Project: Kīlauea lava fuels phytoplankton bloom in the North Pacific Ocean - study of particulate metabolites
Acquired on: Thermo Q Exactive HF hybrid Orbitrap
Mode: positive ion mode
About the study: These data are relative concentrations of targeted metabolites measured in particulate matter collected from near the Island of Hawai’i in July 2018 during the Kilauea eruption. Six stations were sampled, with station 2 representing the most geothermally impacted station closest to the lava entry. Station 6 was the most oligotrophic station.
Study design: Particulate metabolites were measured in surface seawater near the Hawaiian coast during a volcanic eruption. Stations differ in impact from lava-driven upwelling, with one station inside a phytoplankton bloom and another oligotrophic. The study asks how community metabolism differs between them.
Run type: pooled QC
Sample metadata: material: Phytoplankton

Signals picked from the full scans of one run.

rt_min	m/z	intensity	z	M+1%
11.28	494.8120	4.0e5	-	-
11.28	535.8389	3.7e5	-	-
11.28	215.9834	2.4e5	-	-
11.28	165.9830	2.3e5	-	-
11.28	94.5472	1.8e5	-	-
11.28	183.0100	1.7e5	-	-
11.28	287.3970	1.6e5	-	-
11.28	207.0177	1.3e5	-	-
11.28	266.8842	8.3e4	-	-
11.28	174.9567	8.1e4	-	-
11.28	301.8883	5.3e4	-	-
11.28	214.0036	4.5e4	-	-
11.28	344.8630	3.8e4	-	-
11.28	91.5052	3.5e4	-	-
11.28	124.0454	3.5e4	-	-
11.28	99.5127	3.4e4	-	-
11.28	124.0415	1.1e5	-	-
11.28	169.0088	6.2e4	-	-
11.29	496.4211	3.4e4	-	-
11.30	224.9885	7.2e4	-	-
11.30	188.5635	1.4e5	-	-
11.31	102.0257	6.0e4	-	-
11.31	122.5565	4.8e4	-	-
11.31	144.9937	4.3e4	-	-
11.32	228.9332	5.4e5	-	-
11.32	156.9907	4.9e5	-	-
11.32	170.4693	3.2e5	-	-
11.32	190.9826	2.5e5	-	-
11.32	227.9828	2.4e5	-	-
11.32	270.9100	2.3e5	-	-
11.32	302.8862	1.7e5	-	-
11.32	275.8890	1.1e5	-	-
11.32	227.9354	1.0e5	-	-
11.32	531.8445	9.6e4	-	-
11.32	452.3949	9.4e4	1	26
11.32	212.4462	8.5e4	-	-
11.32	533.8432	7.9e4	-	-
11.32	490.8174	7.3e4	-	-
11.32	168.4838	7.2e4	-	-
11.32	512.8228	6.3e4	-	-
11.32	322.4001	6.1e4	-	-
11.32	466.8170	5.5e4	-	-
11.32	601.7108	5.2e4	-	-
11.32	495.8144	5.0e4	-	-
11.32	536.8412	4.9e4	-	-
11.32	249.9387	3.9e4	-	-
11.32	141.0065	3.8e4	-	-
11.32	265.9334	3.6e4	-	-
11.33	508.8284	9.0e4	-	-
11.35	95.0496	8.7e4	-	-
11.35	222.5806	5.4e4	-	-
11.35	408.3686	1.8e5	1	20
11.36	124.0414	1.0e5	-	-
11.36	102.0274	8.0e4	-	-
11.36	413.3238	3.7e4	-	-
11.36	131.0350	4.3e4	-	-
11.37	214.9859	6.0e4	-	-
11.37	391.3418	5.2e4	-	-
11.37	111.0206	8.2e5	-	-
11.37	123.0406	7.9e5	-	-
11.37	156.9906	2.4e5	-	-
11.38	369.2977	4.8e4	-	-
11.38	99.0141	3.6e4	-	-
11.39	364.3423	7.0e4	-	-
11.39	214.9860	6.3e4	-	-
11.40	141.9836	7.7e4	-	-
11.40	200.9912	3.9e4	-	-
11.41	90.0089	3.5e4	-	-
11.41	111.0206	8.4e5	-	-
11.42	102.0274	7.0e4	-	-
11.42	214.9862	6.8e4	-	-
11.42	403.2329	3.8e4	-	-
11.44	156.9907	2.8e5	-	-
11.44	111.5380	4.0e4	-	-
11.44	131.0350	4.4e4	-	-
11.44	214.9832	4.1e4	-	-
11.44	122.5579	3.7e4	-	-
11.45	188.5635	1.3e5	-	-
11.46	102.0435	3.9e4	-	-
11.46	173.9593	3.5e4	-	-
11.47	111.0206	6.6e5	-	-
11.48	113.9640	3.3e5	-	-
11.48	99.0141	4.3e4	-	-
11.48	131.0347	4.4e4	-	-
11.50	111.5378	3.5e4	-	-
11.50	313.2737	5.8e4	-	-
11.50	169.0088	5.6e4	-	-
11.50	122.5581	3.5e4	-	-
11.51	415.2367	5.9e4	-	-
11.51	122.5569	3.9e4	-	-
11.51	156.9906	2.3e5	-	-
11.51	246.6591	1.6e5	2	26
11.51	331.2843	1.1e5	1	23
11.51	226.1458	1.0e5	2	30
11.51	129.0405	4.8e4	-	-
11.51	218.1570	4.2e4	-	-
11.51	304.2999	3.3e4	-	-
11.52	131.0351	5.2e4	-	-
11.53	200.9911	4.0e4	-	-
11.53	130.5218	1.5e5	-	-
11.53	209.0366	5.0e4	-	-
11.53	198.0172	4.7e4	-	-
11.53	111.0235	3.5e4	-	-
11.54	466.4107	5.9e4	-	-
11.55	222.5808	5.3e4	-	-
11.56	218.1572	3.7e4	-	-
11.57	188.5635	1.1e5	-	-
11.58	102.0916	6.2e4	-	-
11.59	111.0206	8.5e5	-	-
11.59	156.9907	2.2e5	-	-
11.59	95.0496	8.8e4	-	-
11.59	222.5792	6.0e4	-	-
11.59	131.0348	4.2e4	-	-
11.61	448.2907	3.5e4	-	-
11.61	102.0917	6.9e4	-	-
11.62	124.5437	4.0e5	-	-
11.63	222.5810	5.1e4	-	-
11.63	111.5380	4.4e4	-	-
11.64	188.5635	1.2e5	-	-
11.64	111.0206	8.0e5	-	-
11.64	156.9907	2.4e5	-	-
11.64	324.3262	5.3e4	-	-
11.68	156.9907	2.2e5	-	-
11.68	169.0088	5.3e4	-	-
11.69	200.9909	3.7e4	-	-
11.70	131.0351	5.6e4	-	-
11.70	222.5812	5.2e4	-	-
11.70	99.0141	4.0e4	-	-
11.70	319.9368	5.2e4	-	-
11.70	111.0233	4.0e4	-	-
11.71	102.0917	7.6e4	-	-
11.71	90.0085	3.3e4	-	-
11.72	256.2635	1.4e5	1	19
11.72	102.0258	5.5e4	-	-
11.72	188.5635	1.3e5	-	-
11.74	144.9951	4.0e4	-	-
11.74	448.2908	4.3e4	-	-
11.75	111.0206	6.7e5	-	-
11.75	156.9907	2.1e5	-	-
11.75	95.0496	7.6e4	-	-
11.75	157.9874	3.4e4	-	-
11.77	124.0414	8.9e4	-	-
11.77	524.4527	8.2e4	1	31
11.77	477.2824	8.1e4	-	-
11.77	251.0469	5.8e4	-	-
11.78	156.9907	2.1e5	-	-
11.78	102.0272	8.6e4	-	-
11.78	122.5385	4.8e4	-	-
11.78	478.2757	3.4e4	-	-
11.78	481.2349	5.3e4	-	-
11.78	131.0350	4.7e4	-	-
11.79	111.0206	7.3e5	-	-
11.79	110.0280	3.5e4	-	-
11.79	504.3106	3.4e4	-	-
11.80	476.2795	3.9e5	-	-
11.80	441.2423	1.4e5	1	23
11.80	95.0495	7.1e4	-	-
11.80	156.9907	2.0e5	-	-
11.80	124.0414	8.8e4	-	-
11.80	102.0412	8.0e4	-	-
11.80	122.5571	4.9e4	-	-
11.80	144.9942	4.8e4	-	-
11.82	211.9843	1.7e5	-	-
11.82	169.0088	5.2e4	-	-
11.83	156.9907	2.0e5	-	-
11.83	222.5809	5.7e4	-	-
11.83	111.0206	6.5e5	-	-
11.83	95.0496	8.0e4	-	-
11.83	102.0917	6.8e4	-	-
11.84	198.0172	5.5e4	-	-
11.85	183.9886	5.4e4	-	-
11.85	111.5380	4.5e4	-	-
11.85	200.9911	3.5e4	-	-
11.88	201.0109	6.1e4	-	-
11.88	358.3680	4.7e4	-	-
11.90	111.0206	7.2e5	-	-
11.90	215.9800	3.5e5	-	-
11.90	448.3636	3.8e4	-	-
11.91	111.0207	6.0e5	-	-
11.91	171.1380	2.9e5	-	-
11.91	403.3057	1.7e5	1	27
11.91	131.0350	4.4e4	-	-
11.91	409.3139	3.6e4	-	-
11.92	340.3212	7.4e4	-	-
11.93	198.0171	5.3e4	-	-
11.94	111.5380	3.3e4	-	-
11.94	282.2793	1.3e5	1	22
11.95	156.9907	2.1e5	-	-
11.95	122.5580	3.8e4	-	-
11.96	131.0351	6.1e4	-	-
11.96	222.5812	5.7e4	-	-
11.96	102.0917	7.6e4	-	-
11.97	111.0234	3.6e4	-	-
11.99	582.4944	6.7e4	1	27
12.00	200.9909	3.3e4	-	-
12.00	91.0296	1.1e5	-	-
12.00	141.9836	7.5e4	-	-
12.00	131.0350	4.4e4	-	-
12.01	156.9907	2.2e5	-	-
12.01	198.0170	5.2e4	-	-
